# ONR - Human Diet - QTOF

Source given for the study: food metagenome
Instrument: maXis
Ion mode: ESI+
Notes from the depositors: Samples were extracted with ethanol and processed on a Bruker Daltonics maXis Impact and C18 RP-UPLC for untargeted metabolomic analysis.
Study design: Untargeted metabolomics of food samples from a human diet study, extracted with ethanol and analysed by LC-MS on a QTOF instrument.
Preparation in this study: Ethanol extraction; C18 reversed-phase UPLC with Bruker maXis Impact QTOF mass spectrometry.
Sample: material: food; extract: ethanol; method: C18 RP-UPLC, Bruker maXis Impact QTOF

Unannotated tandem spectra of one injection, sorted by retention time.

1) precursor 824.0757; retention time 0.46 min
203.053/100.00%
644.011/31.67%
205.068/12.94%
204.056/7.62%
365.106/5.81%
645.012/4.88%

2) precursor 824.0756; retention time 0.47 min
203.053/100.00%
644.011/28.39%
205.068/14.34%
204.056/7.09%
645.013/3.43%
365.106/3.43%

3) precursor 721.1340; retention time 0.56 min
622.029/100.00%
100.112/42.11%
623.032/20.67%
83.087/12.65%
365.105/12.47%
624.031/5.29%

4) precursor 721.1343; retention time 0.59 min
622.031/100.00%
100.112/39.99%
623.028/13.23%
540.003/4.86%
365.108/4.43%
83.086/4.00%

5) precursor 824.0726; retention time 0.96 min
203.052/100.00%
644.012/35.40%
204.055/13.20%
205.069/9.55%
622.037/3.73%
645.019/2.79%

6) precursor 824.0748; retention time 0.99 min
203.053/100.00%
644.010/40.72%
205.067/14.58%
204.055/5.40%
622.027/4.21%
645.018/4.09%
646.018/2.39%

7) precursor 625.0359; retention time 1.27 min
622.029/100.00%
623.032/17.43%
540.007/11.23%
477.990/4.84%
558.017/3.93%
475.994/2.58%
455.988/2.55%
393.970/2.22%

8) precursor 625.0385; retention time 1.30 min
622.029/100.00%
623.031/17.33%
540.006/11.48%
477.990/4.13%
558.017/3.63%
475.994/2.50%
393.970/2.37%
455.988/2.18%

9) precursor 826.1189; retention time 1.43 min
622.028/100.00%
188.070/29.10%
203.053/22.88%
623.033/17.04%
205.097/13.09%
644.012/7.48%
189.070/2.50%
146.060/2.32%
205.069/2.24%
624.034/2.22%

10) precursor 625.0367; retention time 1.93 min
622.029/100.00%
623.032/17.08%
540.006/10.78%
477.988/4.36%
558.017/3.47%
475.994/2.60%
393.969/2.35%
455.988/2.08%

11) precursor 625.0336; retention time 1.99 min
622.029/100.00%
623.032/18.77%
540.006/10.56%
477.990/3.70%
558.016/3.52%
393.972/2.08%
475.994/2.08%
455.988/2.05%

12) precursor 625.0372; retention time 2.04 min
622.029/100.00%
623.032/18.01%
540.006/11.38%
477.989/4.37%
558.017/3.54%
393.972/2.70%
455.988/2.58%
475.994/2.57%

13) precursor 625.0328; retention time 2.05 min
622.029/100.00%
623.032/17.58%
540.006/11.88%
477.989/4.12%
558.016/3.70%
393.972/2.88%
475.995/2.44%
455.988/2.18%

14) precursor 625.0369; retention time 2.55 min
622.029/100.00%
623.031/17.52%
540.005/11.32%
558.017/4.11%
477.991/3.72%
475.993/2.57%
393.972/2.21%
455.989/2.12%

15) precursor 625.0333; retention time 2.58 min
622.029/100.00%
623.032/18.44%
540.006/10.86%
477.989/4.11%
558.016/3.86%
393.971/2.36%
475.994/2.35%
455.988/2.05%

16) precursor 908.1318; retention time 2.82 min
287.110/100.00%
288.113/18.57%
185.043/11.34%
289.129/2.84%
644.007/2.17%

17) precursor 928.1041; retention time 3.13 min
307.079/100.00%
308.083/17.05%
185.041/14.32%
145.025/3.28%

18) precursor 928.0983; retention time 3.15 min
307.079/100.00%
185.042/16.26%
308.083/11.19%
309.087/2.93%

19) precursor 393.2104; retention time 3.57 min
393.209/100.00%
391.118/9.99%
219.065/8.78%
228.064/8.03%
229.067/6.83%
248.127/4.47%

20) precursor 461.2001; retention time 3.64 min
461.200/100.00%
329.155/10.64%
392.135/2.83%

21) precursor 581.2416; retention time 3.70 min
581.242/100.00%
331.101/5.88%
419.191/4.56%
327.086/1.59%

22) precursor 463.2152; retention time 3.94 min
463.218/100.00%
184.073/58.11%
312.121/8.46%
222.089/7.90%
256.096/7.84%
331.169/6.98%
426.227/6.60%
104.108/5.37%
185.075/5.37%
299.113/5.06%
340.149/4.88%
313.123/4.82%

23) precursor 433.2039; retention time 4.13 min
433.205/100.00%
216.125/28.66%
159.064/9.89%
217.129/7.78%
123.116/5.08%
430.236/4.04%
287.143/3.82%
99.044/3.78%
124.124/3.55%

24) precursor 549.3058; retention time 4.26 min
549.312/100.00%
191.072/16.36%
248.128/7.45%
319.199/7.12%
86.097/6.92%
148.048/5.72%
403.267/5.45%

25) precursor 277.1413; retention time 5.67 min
201.046/100.00%
219.057/23.94%
173.054/10.65%
202.052/10.09%
277.141/5.76%
275.278/5.51%
220.059/5.26%

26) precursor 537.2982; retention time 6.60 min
481.233/100.00%
104.107/38.92%
146.981/16.86%
482.233/16.17%
335.260/12.05%
86.097/4.32%
437.210/4.17%
317.175/2.69%
357.241/2.47%
81.070/2.22%
67.054/2.02%

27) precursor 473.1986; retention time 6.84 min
337.273/100.00%
306.281/24.23%
473.196/10.45%
95.086/7.29%
455.183/6.90%
136.932/6.34%
263.234/4.90%
81.071/4.82%
98.985/4.43%
173.020/4.39%
109.100/4.22%
155.012/3.07%
337.202/2.90%
121.100/2.79%
67.055/2.67%
119.085/2.67%
135.115/2.66%
456.181/2.62%
210.970/2.56%
83.088/2.34%
123.118/2.24%
163.148/2.21%

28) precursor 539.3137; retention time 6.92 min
483.249/100.00%
146.983/24.66%
537.303/23.95%
104.108/23.86%
484.248/19.13%
337.274/11.60%
439.223/4.51%
86.096/3.55%
539.306/2.84%
133.103/2.08%
338.281/2.04%

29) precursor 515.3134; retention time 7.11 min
459.247/100.00%
104.107/33.13%
313.274/23.19%
146.981/16.09%
460.254/15.32%
184.074/8.92%
86.097/4.97%
314.275/4.64%
415.213/3.40%
71.088/3.26%

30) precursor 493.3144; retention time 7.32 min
493.313/100.00%
184.074/27.54%
125.001/2.60%
185.074/2.57%
104.102/2.51%

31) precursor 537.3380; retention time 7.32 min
537.339/100.00%

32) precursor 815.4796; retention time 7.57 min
184.073/100.00%
491.371/51.86%
337.274/41.87%
373.186/38.01%
229.145/33.47%
635.413/26.95%
492.376/17.82%
155.107/17.29%
374.191/15.98%
146.983/12.29%
636.424/10.25%
263.239/9.14%
338.276/8.28%
109.098/7.69%
207.998/6.31%
371.265/5.92%
299.152/5.79%
230.145/5.52%
173.053/5.13%
628.542/5.13%

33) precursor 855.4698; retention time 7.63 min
855.471/100.00%
683.359/6.98%
669.484/3.76%
575.236/3.25%

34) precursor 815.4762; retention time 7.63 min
184.075/100.00%
337.274/65.19%
373.186/26.86%
635.421/25.00%
338.284/22.24%
491.374/21.57%
229.141/13.77%
636.416/10.22%
374.194/10.06%
492.378/9.89%
155.105/8.82%
493.379/6.80%
109.103/6.63%
371.266/6.46%
185.081/5.67%
407.277/5.51%
461.201/5.11%
617.400/4.78%
146.980/4.55%
299.152/4.32%

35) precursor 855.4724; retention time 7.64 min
855.471/100.00%
683.371/5.47%
575.236/3.00%

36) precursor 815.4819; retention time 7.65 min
184.073/100.00%
337.273/95.85%
491.373/58.64%
373.184/41.41%
635.419/26.81%
492.374/21.98%
229.142/20.46%
338.277/17.40%
636.419/10.77%
109.102/10.25%
374.190/9.91%
263.234/7.65%
389.274/7.59%
407.278/7.37%
155.104/7.31%
617.404/6.80%
173.123/5.67%
283.020/4.70%
315.247/4.59%
339.280/4.59%
81.071/4.48%
97.028/4.48%

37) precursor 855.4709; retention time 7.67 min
855.471/100.00%
683.360/6.99%
684.367/3.37%
575.228/3.24%
693.415/1.91%
685.368/1.18%
337.285/1.05%
694.427/1.05%
576.237/1.04%
109.101/1.01%
795.643/0.96%

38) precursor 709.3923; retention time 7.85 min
184.074/100.00%
467.372/34.99%
313.274/24.22%
299.150/23.66%
709.393/18.90%
229.144/18.59%
211.131/15.89%
397.131/15.27%
155.106/13.65%
109.032/12.89%
243.024/12.77%
471.159/11.39%
379.112/8.76%
225.012/7.32%
239.238/7.32%
185.078/6.82%
472.159/6.76%
314.281/6.51%
468.381/6.45%
81.036/5.13%
109.100/4.94%

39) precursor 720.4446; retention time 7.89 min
184.074/100.00%
146.981/20.46%
720.439/19.18%
304.092/16.80%
388.184/14.97%
317.037/14.42%
329.113/14.14%
500.309/11.98%
245.015/8.09%
304.029/7.26%
376.114/7.26%
186.079/6.93%
501.314/5.87%
86.093/5.54%
718.484/5.27%
441.240/4.21%

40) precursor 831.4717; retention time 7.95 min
831.474/100.00%
184.073/11.39%
575.235/9.76%
645.574/6.00%
659.369/3.57%
669.433/2.49%

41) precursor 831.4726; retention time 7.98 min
831.473/100.00%
184.074/6.90%
575.235/4.43%
659.363/2.38%
645.583/2.36%
576.233/1.82%
829.039/1.36%
394.364/1.20%
424.729/1.17%

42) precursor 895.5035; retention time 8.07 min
895.503/100.00%
632.573/5.10%
631.574/4.87%
673.432/4.87%
615.244/4.42%

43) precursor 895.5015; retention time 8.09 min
895.504/100.00%
683.355/5.31%
631.570/3.01%
615.254/2.67%

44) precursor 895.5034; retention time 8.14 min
895.502/100.00%
615.260/5.01%
683.368/4.02%
684.356/2.30%
684.397/2.12%
632.573/1.53%

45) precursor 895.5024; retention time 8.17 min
895.502/100.00%
615.266/3.12%
683.355/2.76%
733.445/1.71%
632.570/1.63%
226.951/1.60%
684.389/1.48%

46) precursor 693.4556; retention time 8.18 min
184.073/100.00%
553.387/13.39%
515.371/10.35%
337.275/10.22%
389.139/6.90%
651.361/6.54%
639.365/5.51%
185.072/5.42%
675.444/5.15%
554.389/4.84%
531.403/4.35%
338.280/4.21%
146.986/4.17%
164.009/3.99%
457.236/3.94%
688.023/3.58%

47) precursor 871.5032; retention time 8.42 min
871.503/100.00%
810.604/19.37%
811.605/12.40%
146.984/11.88%
627.526/10.11%
751.514/9.77%
184.072/7.26%
615.266/6.46%
659.365/6.17%
869.478/4.80%
660.366/4.74%
811.399/4.57%

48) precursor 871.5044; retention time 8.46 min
871.501/100.00%
810.592/15.33%
146.981/9.27%
627.532/5.85%
811.591/5.26%
615.259/4.66%
751.527/4.23%
184.073/4.13%
659.360/3.29%
605.543/3.04%

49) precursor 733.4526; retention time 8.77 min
733.450/100.00%
184.074/44.31%
521.308/17.64%
453.216/6.76%
185.079/5.38%
195.100/5.08%
263.237/4.90%
522.320/4.90%

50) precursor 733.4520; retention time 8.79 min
733.452/100.00%
184.074/21.03%
521.314/9.09%
453.209/6.97%
522.307/4.65%
235.139/3.82%

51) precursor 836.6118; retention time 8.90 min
184.073/100.00%
836.616/27.44%
146.980/15.41%
653.548/11.05%
654.556/6.74%
834.541/6.34%
655.564/5.93%
207.999/5.58%
777.536/5.00%
779.542/5.00%
651.532/4.48%

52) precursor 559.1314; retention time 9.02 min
559.131/100.00%
225.058/5.39%
224.063/3.90%
301.061/3.33%
358.068/2.80%
283.055/2.37%
223.059/2.27%
356.063/2.25%
357.072/2.03%
302.063/1.96%
288.005/1.89%

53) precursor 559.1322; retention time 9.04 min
559.130/100.00%
373.100/4.57%

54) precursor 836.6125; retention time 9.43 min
184.073/100.00%
836.616/15.91%
653.555/9.09%
146.981/8.74%
185.076/5.24%
207.998/5.22%
777.538/4.33%
654.551/4.21%
125.001/3.52%
86.096/3.02%
747.494/2.93%
575.499/2.84%
833.604/2.58%
109.101/2.31%
184.888/2.25%

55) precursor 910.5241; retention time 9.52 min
305.981/100.00%
283.018/39.28%
910.523/36.04%
306.983/24.43%
303.985/10.27%
605.550/7.43%
437.192/5.78%
307.985/5.66%
907.579/4.90%
485.263/4.66%
286.990/4.54%

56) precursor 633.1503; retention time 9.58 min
633.150/100.00%
355.072/5.41%
357.069/5.04%
358.071/4.10%
356.070/3.26%
225.056/3.10%
223.064/2.85%
373.100/2.60%
299.062/2.49%
266.996/2.30%
281.051/2.02%
301.058/1.99%
286.011/1.80%
287.011/1.75%
283.050/1.65%
361.024/1.63%
268.997/1.59%
209.034/1.38%
224.068/1.34%
73.047/1.29%
285.014/1.26%
300.064/1.21%

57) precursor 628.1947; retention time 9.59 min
355.070/100.00%
223.064/45.21%
356.072/29.61%
285.010/27.88%
266.999/20.59%
299.061/19.53%
281.054/18.80%
371.103/18.32%
359.029/17.81%
149.045/16.53%
225.044/16.31%
357.069/16.27%
341.018/11.43%
372.102/11.29%
73.048/10.66%
267.998/8.91%
286.007/8.43%
300.064/8.21%
301.062/7.48%
625.043/7.33%
373.091/6.96%
224.062/6.52%

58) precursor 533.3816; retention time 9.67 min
533.383/100.00%
195.098/12.45%
339.284/10.47%
531.391/8.12%
196.104/5.51%
256.267/5.27%

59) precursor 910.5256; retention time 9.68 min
305.981/100.00%
910.525/43.82%
283.020/28.76%
306.986/14.51%
908.515/9.20%
908.373/5.81%
907.353/5.63%
730.787/4.99%
303.985/4.81%
629.569/4.44%
284.817/4.21%
612.574/3.98%
286.986/3.85%
630.293/3.75%

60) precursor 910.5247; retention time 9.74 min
305.981/100.00%
910.525/43.04%
283.020/28.42%
306.985/27.78%
307.979/7.87%
104.107/7.09%
629.552/5.18%
908.506/5.08%
795.636/4.69%
908.597/4.35%
303.984/4.06%
308.975/4.06%
